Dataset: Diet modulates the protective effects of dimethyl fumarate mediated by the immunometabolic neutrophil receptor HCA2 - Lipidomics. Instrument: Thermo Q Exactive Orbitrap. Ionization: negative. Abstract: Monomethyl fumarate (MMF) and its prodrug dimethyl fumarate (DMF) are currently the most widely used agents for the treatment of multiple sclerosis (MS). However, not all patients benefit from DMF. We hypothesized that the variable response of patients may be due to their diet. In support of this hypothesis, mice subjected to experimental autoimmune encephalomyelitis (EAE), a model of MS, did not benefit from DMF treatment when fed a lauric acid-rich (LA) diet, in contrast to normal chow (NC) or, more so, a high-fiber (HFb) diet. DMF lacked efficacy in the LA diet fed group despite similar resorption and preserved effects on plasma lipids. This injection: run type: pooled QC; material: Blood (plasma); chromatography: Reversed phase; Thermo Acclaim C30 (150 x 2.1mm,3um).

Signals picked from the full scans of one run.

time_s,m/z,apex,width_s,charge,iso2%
1124,834.853,4.9e4,101,1,-
1124,956.872,4.8e4,87,-,-
1124,814.674,4.7e4,13,-,-
1124,802.819,4.6e4,80,-,-
1124,902.841,4.4e4,81,-,-
1124,877.842,4.3e4,108,1,-
1124,1146.819,4.0e4,93,-,-
1124,920.808,4.0e4,86,-,-
1124,730.861,4.0e4,106,-,-
1124,840.796,3.9e4,84,-,-
1124,848.868,3.7e4,89,-,-
1124,816.834,3.7e4,82,-,-
1124,898.832,3.5e4,104,-,-
1126,996.828,1.4e5,118,1,-
1126,748.846,4.3e4,85,-,-
1126,945.829,4.1e4,101,-,-
1129,1032.814,4.5e4,13,1,49
1132,680.661,1.4e5,10,1,-
1132,710.672,9.9e4,13,1,-
1132,664.666,4.7e4,10,-,-
1132,573.491,4.7e4,10,-,-
1132,694.677,3.4e4,10,-,-
1134,505.502,1.5e5,10,1,-
1134,754.699,6.9e4,13,1,-
1134,708.693,6.7e4,13,1,-
1137,738.704,1.9e5,13,1,-
1137,784.710,9.1e4,13,1,-
1137,774.681,5.5e4,13,-,-
1139,722.673,1.8e5,12,1,-
1139,676.666,1.0e5,12,1,-
1139,712.644,6.1e4,12,1,-
1139,739.664,3.7e4,12,-,-
1139,1008.810,3.4e4,14,1,-
1142,731.604,5.3e4,9,1,-
1142,1220.773,3.4e4,23,-,-
1144,1040.811,1.6e5,15,1,-
1144,902.728,4.6e4,23,-,-
1144,1108.797,3.7e4,17,1,-
1146,887.704,8.7e4,7,1,-
1149,1012.730,4.2e4,11,1,-
1152,820.745,8.0e4,8,-,-
1154,648.368,1.1e5,46,1,35
1154,1042.826,1.1e5,26,1,-
1154,846.760,5.6e4,14,-,-
1154,918.722,4.6e4,24,1,-
1154,638.339,4.1e4,58,-,-
1157,1016.812,2.7e5,28,1,-
1157,966.791,9.2e4,13,1,-
1157,724.687,7.6e4,11,-,-
1157,1084.799,6.8e4,28,1,-
1157,1152.787,3.8e4,28,1,-
1160,768.712,1.6e5,11,1,-
1160,722.706,1.3e5,11,1,-
1160,1013.828,7.9e4,24,1,28
1160,794.728,7.2e4,10,-,-
1160,758.684,4.8e4,11,-,-
1160,1447.970,3.8e4,16,1,47
1162,752.717,7.6e4,10,-,-
1162,666.371,6.9e4,46,-,-
1162,822.759,4.9e4,16,-,-
1162,1038.862,4.2e4,10,-,-
1162,1039.852,4.0e4,16,1,-
1162,1081.813,3.7e4,27,1,-
1162,892.811,3.5e4,34,-,-
1165,999.725,2.6e5,10,1,-
1165,676.400,1.9e5,46,1,37
1165,1665.958,1.6e5,10,-,-
1165,1565.964,1.5e5,10,-,-
1165,686.428,1.4e5,24,1,-
1165,704.431,1.1e5,46,1,30
1165,1765.951,1.1e5,10,-,-
1165,714.459,9.8e4,21,1,-
1165,658.397,9.0e4,46,1,-
1165,992.810,7.9e4,19,1,-
1165,732.462,6.4e4,46,-,-
1165,1865.942,6.1e4,18,-,-
1165,742.491,5.6e4,21,-,-
1165,988.728,5.2e4,13,1,-
1165,700.479,4.8e4,21,-,-
1165,668.367,4.3e4,24,1,-
1165,700.445,4.2e4,27,-,-
1165,694.401,4.1e4,24,-,-
1165,1090.888,3.9e4,11,1,-
1165,770.522,3.5e4,68,-,-
1168,1019.830,6.4e4,30,-,-
1170,598.855,6.8e4,99,-,-
1170,671.907,4.8e4,75,2,-
1170,469.914,4.5e4,59,-,-
1173,656.888,8.1e5,103,1,-
1173,452.924,3.8e5,62,-,-
1173,534.927,3.6e5,62,1,4
1173,578.870,3.2e5,57,1,33
1173,510.882,2.4e5,59,1,32
1173,384.936,1.7e5,62,1,-
1173,592.886,1.2e5,57,1,33
1173,660.875,1.1e5,100,-,-
1173,537.902,1.0e5,102,-,-
1173,616.931,9.4e4,72,1,-
1173,648.856,9.1e4,75,-,-
1173,633.115,7.8e4,80,-,-
1173,524.898,7.7e4,70,-,-
1173,442.895,7.3e4,59,-,-
1173,548.943,6.4e4,62,-,-
1173,701.103,6.1e4,83,-,-
1173,394.891,5.9e4,65,-,-
1173,772.808,4.3e4,84,-,-
1173,500.853,4.3e4,54,-,-
1173,595.861,4.1e4,67,-,-
1173,1117.892,3.7e4,21,1,-
1173,330.964,3.4e4,62,-,-
1176,725.880,8.4e4,100,1,-
1176,684.919,7.2e4,77,-,-
1176,769.091,6.2e4,116,1,-
1176,837.079,5.3e4,122,-,-
1176,680.859,4.8e4,99,-,-
1176,994.822,4.7e4,21,-,-
1176,739.896,4.4e4,72,1,-
1176,626.876,4.1e4,57,-,-
1176,890.832,4.1e4,11,-,-
1176,687.894,3.7e4,90,-,-
1176,638.828,3.6e4,49,-,-
1176,551.917,3.6e4,57,-,-
1176,988.794,3.4e4,66,-,-
1178,530.867,3.8e4,60,-,-
1181,1044.840,8.4e4,38,1,-
1181,736.721,5.7e4,11,-,-
1181,734.831,5.1e4,85,-,-
1181,632.927,3.6e4,100,-,-
1181,408.907,3.4e4,62,-,-
1184,602.915,4.7e5,80,-,-
1184,670.904,3.6e5,103,-,-
1184,738.892,3.1e5,118,-,-
1184,782.727,7.1e4,11,-,-
1184,752.907,6.9e4,108,-,-
1184,766.731,6.9e4,11,1,-
1184,666.843,6.6e4,96,-,-
1184,888.883,5.1e4,110,-,-
1184,1449.982,4.7e4,16,1,-
1184,612.870,4.5e4,67,-,-
1184,830.843,4.2e4,87,-,-
1184,658.893,3.6e4,75,-,-
1186,428.070,4.0e4,92,-,-
1192,533.531,1.4e5,11,-,-
1192,398.952,3.8e4,75,-,-
1195,874.791,5.8e4,11,-,-
1195,848.773,5.8e4,11,-,-
1195,994.822,5.1e4,14,1,-
1195,1070.854,4.0e4,14,1,52
1197,1092.904,2.3e5,14,1,-
1197,466.939,1.5e5,65,1,-
1197,1161.885,5.4e4,25,1,19
1200,1118.923,6.7e4,14,-,-
1200,1134.876,3.8e4,11,-,-
1200,519.150,3.6e4,116,-,-
1203,1066.890,1.4e5,11,1,36
1203,796.742,1.2e5,11,1,-
1203,750.736,7.3e4,11,-,-
1203,752.715,7.1e4,11,-,-
1203,1046.854,5.3e4,27,1,29
1203,850.787,3.4e4,17,-,-
1206,820.893,6.3e4,14,-,-
1206,905.067,3.6e4,119,-,-
1206,564.938,3.5e4,102,-,-
1208,1119.908,1.8e5,27,1,-
1208,1187.896,4.8e4,25,1,36
1211,1094.897,8.6e4,30,1,20
1211,1451.994,4.2e4,35,1,-
1214,1002.852,1.1e5,11,1,-
1217,1080.904,6.7e4,11,1,-
1222,1390.052,1.1e5,16,1,32
1222,925.751,9.6e4,8,-,-
1222,593.589,4.0e4,108,1,-
1222,810.756,3.5e4,11,-,-
1225,978.851,4.7e5,11,1,-
1225,1120.937,1.7e5,11,-,-
1225,1188.922,3.9e4,13,-,-
1225,968.821,3.7e4,19,-,-
1227,952.836,2.5e5,13,1,-
1227,438.099,3.9e4,100,-,-
1227,1401.978,3.5e4,19,1,-
1230,954.850,2.5e5,13,1,-
1230,876.803,7.9e4,16,1,-
1230,1162.907,5.2e4,13,-,-
1230,1015.834,3.4e4,21,1,-
1233,656.886,5.4e5,16,1,-
1233,602.914,4.3e5,16,1,-
1233,724.874,3.7e5,13,1,-
1233,578.870,2.6e5,16,1,34
1233,928.836,2.5e5,18,1,-
1233,670.902,2.5e5,16,1,-
1233,792.861,2.2e5,16,1,-
1233,510.882,2.1e5,16,-,-
1233,738.889,2.0e5,13,-,-
1233,646.857,1.8e5,13,-,-
1233,860.849,1.5e5,13,-,-
1233,806.877,1.5e5,13,-,-
1233,714.845,1.5e5,13,-,-
1233,384.935,1.4e5,16,-,-
1233,378.154,1.3e5,83,1,-
1233,497.139,1.0e5,83,1,-
1233,874.864,9.6e4,13,-,-
1233,592.885,9.3e4,16,-,-
1233,537.901,9.0e4,16,-,-
1233,782.832,8.9e4,13,-,-
1233,429.151,8.7e4,113,1,-
1233,616.930,8.5e4,16,-,-
1233,660.873,8.3e4,13,-,-
1233,605.889,8.2e4,13,-,-
1233,524.897,8.0e4,16,-,-
1233,918.808,7.7e4,16,1,-
1233,996.822,7.5e4,16,-,-
1233,512.879,6.8e4,13,-,-
1233,850.820,6.7e4,16,-,-
1233,648.855,6.5e4,16,-,-
1233,1427.995,6.2e4,21,1,-
1233,728.860,6.0e4,16,-,-
1233,630.887,5.9e4,13,-,-
1233,684.917,5.7e4,13,-,-
1233,442.894,5.7e4,16,-,-
1233,716.843,5.6e4,13,-,-
1233,990.851,5.6e4,11,-,-
1233,351.135,5.5e4,97,1,33
1233,673.877,5.3e4,13,-,-
1233,796.848,5.2e4,16,-,-
1233,769.089,5.0e4,16,-,-
1233,1107.908,4.9e4,29,1,32
1233,1454.010,4.8e4,24,1,-
1233,698.874,4.7e4,13,-,-
1233,568.841,4.7e4,13,-,-
1233,864.836,4.6e4,13,-,-
1233,932.822,4.5e4,16,-,-
1233,837.077,4.0e4,13,-,-
1233,820.892,4.0e4,10,-,-
1233,619.905,3.9e4,10,-,-
1233,945.829,3.8e4,13,-,-
1233,752.904,3.7e4,16,-,-
1233,535.929,3.7e4,16,-,-
1233,469.913,3.7e4,13,-,-
1233,598.853,3.6e4,13,-,-
1233,766.862,3.5e4,13,-,-
1233,636.830,3.4e4,16,-,-
1235,1121.922,5.2e5,24,1,-
1235,1189.909,1.5e5,21,1,-
1235,565.127,9.8e4,83,1,-
1235,1257.895,9.0e4,16,1,33
1235,1325.884,7.0e4,16,1,28
1235,1393.870,5.6e4,13,1,33
1235,998.878,5.1e4,10,-,-
1235,922.846,4.9e4,13,1,-
1235,1461.859,4.6e4,11,1,-
1235,1299.868,4.3e4,13,1,-
1235,1124.932,4.2e4,19,-,-
1235,562.565,4.0e4,8,3,-
1235,1367.853,3.9e4,13,1,-
1235,393.172,3.7e4,116,-,-
1235,1529.844,3.6e4,11,1,-
1238,1163.895,9.7e4,24,1,35
1238,1231.880,5.6e4,19,1,28
1238,948.863,5.0e4,16,1,-
1241,361.163,7.0e5,86,-,-
1241,1095.907,3.9e5,27,1,26
1241,966.850,2.0e5,14,1,28
1241,974.877,4.3e4,21,-,-
1243,293.176,1.7e5,150,1,-
1243,1069.890,6.8e4,19,1,23
1243,951.766,3.8e4,16,-,-
1243,916.834,3.5e4,19,1,-
1246,901.751,1.2e5,11,1,-
1246,927.767,1.1e5,11,-,-
1246,1004.866,1.0e5,11,1,-
1246,943.854,7.2e4,19,-,-
1249,930.851,2.9e5,16,1,-
1249,362.167,1.3e5,86,-,-
1249,1430.009,4.5e4,19,1,43
1251,980.867,7.3e5,14,1,26
1251,904.835,1.7e5,13,1,-
1251,961.787,5.9e4,8,-,-
1251,409.311,3.6e4,171,-,-
1254,942.851,9.8e4,35,-,-
1254,970.836,6.8e4,14,1,-
1254,1456.025,5.5e4,22,1,-
1254,996.823,5.1e4,16,-,-
1257,588.898,8.3e5,14,1,4
1257,520.910,7.6e5,14,1,3
1257,656.886,4.8e5,11,1,-
1257,956.866,4.2e5,19,1,-
1257,602.914,4.1e5,14,1,-
1257,724.874,3.2e5,11,-,-
1257,534.926,3.0e5,14,1,-
1257,452.923,2.9e5,14,1,-
1257,670.902,2.3e5,14,1,-
1257,578.869,2.2e5,14,1,34
1257,510.882,2.0e5,14,-,-
1257,792.861,2.0e5,11,-,-
1257,646.857,1.8e5,11,-,-
1257,738.889,1.7e5,11,-,-
1257,714.845,1.3e5,11,-,-
1257,860.849,1.2e5,11,-,-
1257,806.877,1.2e5,11,-,-
1257,384.935,1.2e5,14,-,-
1257,316.948,1.1e5,14,-,-
1257,1109.922,9.9e4,24,1,-
1257,782.832,8.3e4,16,-,-
1257,874.865,8.2e4,14,-,-
1257,592.885,8.0e4,14,-,-
1257,946.836,7.6e4,11,1,-
1257,537.901,7.4e4,19,-,-
1257,633.114,7.0e4,14,-,-
1257,660.873,7.0e4,11,-,-
1257,605.889,6.9e4,8,-,-
1257,524.897,6.7e4,14,-,-
1257,616.929,6.5e4,14,-,-
1257,701.101,6.5e4,16,-,-
1257,512.879,6.3e4,16,-,-
1257,728.861,6.2e4,14,-,-
1257,1006.878,5.3e4,24,1,29
1257,796.848,5.2e4,14,-,-
1257,648.855,5.2e4,14,-,-
1257,548.942,5.2e4,14,-,-
1257,950.878,5.1e4,16,1,-
1257,442.894,4.8e4,16,-,-
1257,850.820,4.8e4,16,-,-
1257,621.620,4.7e4,67,-,-
1257,684.917,4.6e4,16,-,-
1257,918.807,4.5e4,16,-,-
1257,630.886,4.4e4,16,-,-
1257,568.840,4.3e4,16,-,-
1257,769.089,4.3e4,19,-,-
1257,716.843,4.2e4,16,-,-
1257,837.076,4.0e4,8,-,-
1257,1064.812,3.9e4,16,-,-
1257,698.874,3.8e4,14,-,-
1257,752.905,3.7e4,14,-,-
1257,1078.827,3.5e4,16,-,-
1259,1083.906,4.1e4,19,1,21
1259,976.892,4.1e4,14,1,-
1259,894.800,3.7e4,16,1,-
1262,918.851,9.7e4,11,1,-
1262,759.724,8.8e4,11,-,-
1262,944.866,7.9e4,19,1,-
1262,994.881,3.5e4,19,1,-
1265,929.782,7.7e4,11,-,-
1265,589.593,6.1e4,11,-,-
1267,1123.936,4.3e5,24,1,29
1267,1191.923,9.4e4,16,1,31
1267,1259.910,3.9e4,16,1,-
1270,932.866,3.5e5,13,1,26
1270,958.881,2.9e5,19,1,-
1270,1097.920,1.2e5,24,1,23
1270,1418.101,9.4e4,16,1,47
1270,922.836,3.7e4,16,-,-
1278,946.881,9.2e4,14,1,-
1281,649.651,5.0e4,59,1,12
1284,656.886,9.6e4,11,-,-
1284,724.873,7.1e4,11,-,-
1284,578.869,6.3e4,11,-,-
1284,378.153,6.2e4,11,-,-
1284,497.139,6.0e4,11,-,-
1284,429.151,5.9e4,11,-,-
1284,510.882,5.6e4,11,-,-
1284,670.902,5.4e4,11,-,-
1284,792.861,4.7e4,11,-,-
1284,565.126,4.6e4,11,-,-
1284,646.857,4.4e4,11,-,-
1284,1111.937,4.3e4,28,1,16
1284,351.134,3.7e4,11,-,-
1284,738.889,3.6e4,11,-,-
1287,1486.163,2.8e5,14,1,58
1287,960.897,1.7e5,11,1,24
1287,1554.151,4.7e4,11,1,57
1287,617.624,4.7e4,17,-,-
1290,1565.960,3.6e5,14,1,-
1290,1665.954,3.4e5,14,1,8
1290,1465.967,3.2e5,14,1,-
1290,1765.946,2.7e5,14,1,9
1290,1365.973,2.4e5,14,1,6
1290,1865.938,1.6e5,14,1,9
1290,1265.980,1.3e5,36,1,-
1290,1965.930,7.9e4,14,1,-
1290,1165.990,5.7e4,101,-,-
1301,325.185,1.9e5,382,1,6
1301,311.169,1.2e5,353,-,-
1301,339.200,1.2e5,403,-,-
1301,1126.956,5.1e4,28,1,-
1301,677.682,4.8e4,61,1,-
1301,705.714,3.4e4,75,1,-
1303,588.899,8.1e5,11,1,5
1303,520.911,6.6e5,14,1,4
1303,602.915,3.6e5,11,1,-
1303,534.927,2.6e5,14,1,3
1303,1554.228,1.6e5,17,1,66
1303,384.936,9.8e4,14,-,-
1303,378.154,8.9e4,11,1,-
1303,565.127,8.4e4,11,1,-
1303,580.867,8.4e4,11,-,-
1303,497.139,8.3e4,11,1,-
1303,316.948,8.1e4,14,-,-
1303,633.114,7.4e4,11,1,-
1303,429.151,6.8e4,17,1,-
1303,616.930,6.6e4,11,-,-
